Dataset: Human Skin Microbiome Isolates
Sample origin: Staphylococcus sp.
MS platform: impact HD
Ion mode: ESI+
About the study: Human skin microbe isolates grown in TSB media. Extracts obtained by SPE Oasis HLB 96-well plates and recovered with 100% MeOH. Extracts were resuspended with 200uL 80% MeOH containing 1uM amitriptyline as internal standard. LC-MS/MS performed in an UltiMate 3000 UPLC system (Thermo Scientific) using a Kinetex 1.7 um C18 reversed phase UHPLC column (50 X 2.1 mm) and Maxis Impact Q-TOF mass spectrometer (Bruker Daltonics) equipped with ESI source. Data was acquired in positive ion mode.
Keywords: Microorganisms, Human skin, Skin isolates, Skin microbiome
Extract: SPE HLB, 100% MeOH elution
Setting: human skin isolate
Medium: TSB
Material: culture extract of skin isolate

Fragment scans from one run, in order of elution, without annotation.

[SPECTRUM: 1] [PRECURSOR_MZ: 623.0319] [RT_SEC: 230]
#m/z	Intensität
289.932	7
331.945	14
351.952	10
393.964	23
413.970	15
415.966	15
455.983	20
457.978	7
475.990	23
477.986	40
540.004	100
541.005	10
558.016	33
623.032	89

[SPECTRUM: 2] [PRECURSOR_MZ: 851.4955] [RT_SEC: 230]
#m/z	Intensität
70.036	16
86.069	27
169.115	65
183.131	32
211.128	28
231.156	56
324.218	28
338.126	38
409.202	60
437.197	100
438.201	25
441.301	46
550.288	35
607.310	19

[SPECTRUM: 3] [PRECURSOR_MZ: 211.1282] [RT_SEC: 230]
#m/z	Intensität
70.036	42
72.016	13
86.069	13
98.034	58
114.068	22
130.979	16
138.107	71
153.044	15
154.053	100
155.135	17
166.103	11
183.131	26
209.111	12
211.128	66

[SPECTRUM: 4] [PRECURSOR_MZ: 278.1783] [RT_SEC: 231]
#m/z	Intensität
91.028	47
105.045	58
117.046	66
129.048	24
155.065	40
178.059	34
179.067	38
191.068	100
192.074	25
203.069	34
204.076	36
205.084	55
218.094	68
233.118	61

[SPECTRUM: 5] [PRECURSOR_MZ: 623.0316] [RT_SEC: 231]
#m/z	Intensität
289.932	6
331.944	10
351.952	8
393.964	23
413.971	13
415.967	12
455.983	18
457.979	6
475.990	22
477.986	37
540.004	100
541.007	10
558.015	32
623.031	83

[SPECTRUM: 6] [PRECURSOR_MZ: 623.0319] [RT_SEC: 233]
#m/z	Intensität
289.932	8
331.945	14
351.951	10
393.964	26
413.970	17
415.967	15
455.983	19
457.979	6
475.989	25
477.985	40
540.004	100
541.006	10
558.015	36
623.031	89

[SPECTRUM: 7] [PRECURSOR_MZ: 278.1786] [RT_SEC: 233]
#m/z	Intensität
91.028	53
105.045	58
117.046	77
155.066	38
178.060	28
179.066	44
191.068	100
192.073	27
203.068	33
204.076	34
205.084	64
218.093	69
233.117	68
278.179	26

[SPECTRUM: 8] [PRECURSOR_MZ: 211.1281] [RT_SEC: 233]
#m/z	Intensität
70.036	86
86.069	22
92.994	13
98.034	78
110.037	12
114.068	41
127.062	16
130.981	10
138.106	100
153.047	20
154.053	99
155.133	14
183.132	39
211.127	73

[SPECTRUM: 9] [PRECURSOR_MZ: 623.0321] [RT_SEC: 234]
#m/z	Intensität
289.931	8
331.944	13
351.952	10
393.964	28
413.970	15
415.967	14
455.983	22
457.978	7
475.990	24
477.986	40
540.004	100
541.006	10
558.015	34
623.031	87

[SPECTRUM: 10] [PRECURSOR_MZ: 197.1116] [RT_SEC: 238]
#m/z	Intensität
70.036	51
72.053	16
98.034	68
98.951	25
116.962	7
124.089	43
124.998	11
137.051	11
141.119	12
153.045	19
154.053	100
155.056	8
169.114	21
197.111	35

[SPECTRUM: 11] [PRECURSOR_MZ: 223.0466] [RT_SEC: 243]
#m/z	Intensität
73.018	7
151.003	4
169.018	7
190.983	56
196.958	5
207.016	62
208.996	100
209.997	11
210.993	7

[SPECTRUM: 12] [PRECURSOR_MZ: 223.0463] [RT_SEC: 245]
#m/z	Intensität
110.046	22
130.978	13
148.992	11
162.085	14
164.968	13
169.014	16
170.993	11
190.984	50
196.958	25
207.016	41
208.015	11
208.995	100
209.996	19
210.991	15

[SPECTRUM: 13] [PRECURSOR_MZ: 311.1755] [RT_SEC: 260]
#m/z	Intensität
111.020	12
148.994	5
153.034	19
163.092	5
181.103	13
191.088	15
209.100	100
210.105	11
237.099	14

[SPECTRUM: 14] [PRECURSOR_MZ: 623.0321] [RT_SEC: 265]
#m/z	Intensität
289.933	8
331.944	13
351.952	9
393.964	25
413.971	15
415.967	12
455.983	20
457.979	7
475.990	25
477.985	38
540.004	100
541.007	10
558.014	34
623.031	84

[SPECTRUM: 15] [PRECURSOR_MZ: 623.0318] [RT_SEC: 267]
#m/z	Intensität
289.932	8
331.945	14
351.951	10
393.964	26
413.971	16
415.967	13
455.982	21
457.978	7
475.989	25
477.985	37
540.003	100
541.006	10
558.015	33
623.031	84

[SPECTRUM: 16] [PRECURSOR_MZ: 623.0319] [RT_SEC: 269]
#m/z	Intensität
289.932	8
331.944	14
351.952	9
393.965	25
413.971	16
415.967	14
455.982	22
457.980	7
475.990	24
477.986	40
540.004	100
541.007	10
558.015	33
623.031	90

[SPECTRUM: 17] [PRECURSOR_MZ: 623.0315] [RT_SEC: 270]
#m/z	Intensität
289.932	7
331.945	14
351.951	9
393.964	26
413.971	15
415.967	14
455.983	21
457.979	7
475.990	23
477.986	39
540.004	100
541.007	9
558.015	34
623.032	78

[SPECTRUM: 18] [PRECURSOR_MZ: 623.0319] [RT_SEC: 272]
#m/z	Intensität
289.933	8
331.945	14
351.952	10
393.965	24
413.971	17
415.967	14
455.983	21
457.977	6
475.990	24
477.985	40
540.004	100
541.007	10
558.015	32
623.032	78

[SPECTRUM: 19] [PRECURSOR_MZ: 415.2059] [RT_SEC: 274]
#m/z	Intensität
107.060	7
119.062	100
120.065	12
135.058	13

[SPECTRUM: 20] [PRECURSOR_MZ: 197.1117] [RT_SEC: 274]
#m/z	Intensität
70.036	24
72.052	14
95.023	10
98.034	53
98.950	15
100.049	11
112.003	14
121.006	23
124.089	36
126.058	10
141.119	11
154.053	100
169.114	19
197.111	45

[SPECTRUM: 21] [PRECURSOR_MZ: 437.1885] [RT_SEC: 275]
#m/z	Intensität
70.036	2
84.052	1
110.046	3
120.056	1
129.081	1
136.055	2
148.989	2
152.040	1
303.108	4
375.196	1
397.173	12
398.173	2
415.186	3
437.188	100

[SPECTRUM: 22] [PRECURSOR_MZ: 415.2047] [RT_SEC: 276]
#m/z	Intensität
107.060	8
119.062	100
120.065	14
130.980	9
135.057	13
148.992	7
169.113	6
226.139	5

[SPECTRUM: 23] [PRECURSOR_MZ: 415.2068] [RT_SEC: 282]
#m/z	Intensität
91.027	6
107.061	15
119.062	100
120.064	11
130.979	5
135.059	14
148.992	5
223.038	4

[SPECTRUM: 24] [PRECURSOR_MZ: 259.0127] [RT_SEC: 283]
#m/z	Intensität
98.948	15
103.029	5
112.967	14
118.978	7
130.979	100
134.974	10
148.992	49
166.960	6
167.005	20
168.956	8
184.969	5

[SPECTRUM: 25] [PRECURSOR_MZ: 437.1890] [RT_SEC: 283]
#m/z	Intensität
70.037	9
110.047	12
120.056	6
129.081	12
136.055	5
181.076	5
226.141	4
299.245	4
303.112	8
377.186	4
437.187	100

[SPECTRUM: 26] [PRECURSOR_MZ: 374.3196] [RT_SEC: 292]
#m/z	Intensität
130.980	6
148.992	11
167.003	6
223.033	6
255.219	100
256.222	18

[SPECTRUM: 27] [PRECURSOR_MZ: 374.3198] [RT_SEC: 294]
#m/z	Intensität
130.979	12
148.992	13
167.003	10
223.033	9
255.218	100
256.220	9

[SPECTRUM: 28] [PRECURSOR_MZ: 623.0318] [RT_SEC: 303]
#m/z	Intensität
289.932	8
331.944	13
351.952	10
393.964	25
413.970	16
415.967	14
455.983	23
457.980	6
475.990	26
477.986	38
540.004	100
541.006	10
558.015	34
623.031	77

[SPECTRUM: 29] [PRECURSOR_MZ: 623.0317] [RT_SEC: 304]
#m/z	Intensität
289.932	7
331.945	14
351.952	10
393.964	24
413.971	15
415.967	13
455.983	20
457.980	7
475.990	23
477.985	38
540.004	100
541.006	9
558.015	32
623.031	81

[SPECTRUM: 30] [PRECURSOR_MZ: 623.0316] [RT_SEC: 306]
#m/z	Intensität
289.932	8
331.944	13
351.952	9
393.964	24
413.971	16
415.967	13
455.983	20
457.979	6
475.990	24
477.986	40
540.004	100
541.007	9
558.015	33
623.031	86
